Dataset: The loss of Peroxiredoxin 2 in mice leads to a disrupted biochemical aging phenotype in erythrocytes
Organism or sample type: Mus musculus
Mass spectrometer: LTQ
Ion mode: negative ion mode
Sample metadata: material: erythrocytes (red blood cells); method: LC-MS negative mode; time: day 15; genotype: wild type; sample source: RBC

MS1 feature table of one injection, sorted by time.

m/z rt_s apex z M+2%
210.1 174 1.4e3 - -
222.2 174 1.4e3 - -
265.0 174 1.3e3 - -
617.4 174 1.2e3 - -
436.3 174 1.2e3 - -
323.2 174 1.1e3 - -
379.3 174 9.9e2 - -
321.8 174 9.7e2 - -
645.7 174 9.6e2 - -
281.9 174 1.2e4 - -
243.2 174 9.5e3 - -
257.8 174 6.4e3 - -
284.9 174 3.2e3 - -
641.7 174 2.6e3 - -
818.9 174 2.2e3 1 -
820.9 174 2.0e3 1 -
204.2 174 1.5e3 - -
378.2 174 1.1e3 - -
296.2 174 1.1e3 - -
110.2 174 1.1e3 - -
643.9 175 1.6e3 - -
862.9 175 1.3e3 1 -
496.8 175 1.1e3 - -
618.2 175 9.4e2 - -
639.9 175 1.9e3 - -
326.6 175 1.3e3 - -
385.0 175 1.2e3 - -
298.0 175 1.2e3 - -
299.3 175 1.1e3 - -
345.1 175 1.0e3 - -
502.6 175 1.6e3 - -
178.1 176 9.4e3 - -
413.2 176 2.4e3 1 16
365.7 176 2.1e3 - -
329.4 176 9.8e2 - -
241.1 177 3.7e3 - -
412.2 178 1.1e3 - -
328.7 179 1.2e3 - -
189.1 180 4.1e3 - -
456.2 180 1.5e3 - -
362.2 180 1.1e3 - -
424.3 180 1.0e3 - -
417.3 180 9.6e2 - -
324.8 181 1.3e3 - -
273.1 181 1.1e3 - -
300.6 181 1.0e3 - -
418.5 181 1.3e3 - -
156.2 181 1.1e3 - -
420.4 181 1.0e3 - -
268.1 182 2.7e3 - -
272.7 182 9.7e2 - -
440.5 182 1.3e3 - -
417.8 182 9.7e2 - -
330.5 183 1.8e3 - -
603.4 183 2.4e3 - -
120.3 183 2.2e3 - -
356.8 183 1.3e3 - -
228.9 184 8.6e3 - -
309.1 184 1.0e3 - -
460.8 184 1.0e3 - -
556.2 184 9.8e2 - -
434.2 184 1.1e3 - -
350.6 184 1.1e3 - -
221.2 184 9.5e2 - -
111.2 185 2.6e3 - -
312.5 185 2.1e3 - -
316.5 185 2.1e3 - -
242.4 185 1.6e3 - -
202.2 185 2.7e3 - -
334.6 185 2.3e3 1 -
203.1 185 1.9e3 - -
418.1 185 1.3e3 - -
285.1 185 1.3e3 - -
228.2 186 8.4e3 - -
250.7 186 3.4e3 1 -
286.8 186 1.7e3 - -
444.1 186 9.9e2 - -
462.2 186 8.0e3 1 -
227.2 186 5.7e3 - -
365.3 186 9.9e2 - -
409.7 187 1.6e3 1 -
411.8 187 1.4e3 - -
431.7 187 9.4e2 - -
302.3 187 3.1e3 - -
278.1 187 2.4e3 - -
311.2 187 2.3e3 - -
289.0 187 2.2e3 - -
298.8 187 1.2e3 - -
262.1 187 1.0e3 - -
443.3 187 9.8e2 - -
342.8 187 9.7e2 - -
287.7 188 8.5e3 1 -
304.8 188 6.8e3 - -
508.9 188 6.8e3 1 -
507.0 188 4.3e3 1 -
303.0 188 3.7e3 - -
594.6 188 1.0e3 - -
771.7 188 1.0e3 - -
260.1 188 9.9e2 - -
429.1 188 9.7e2 - -
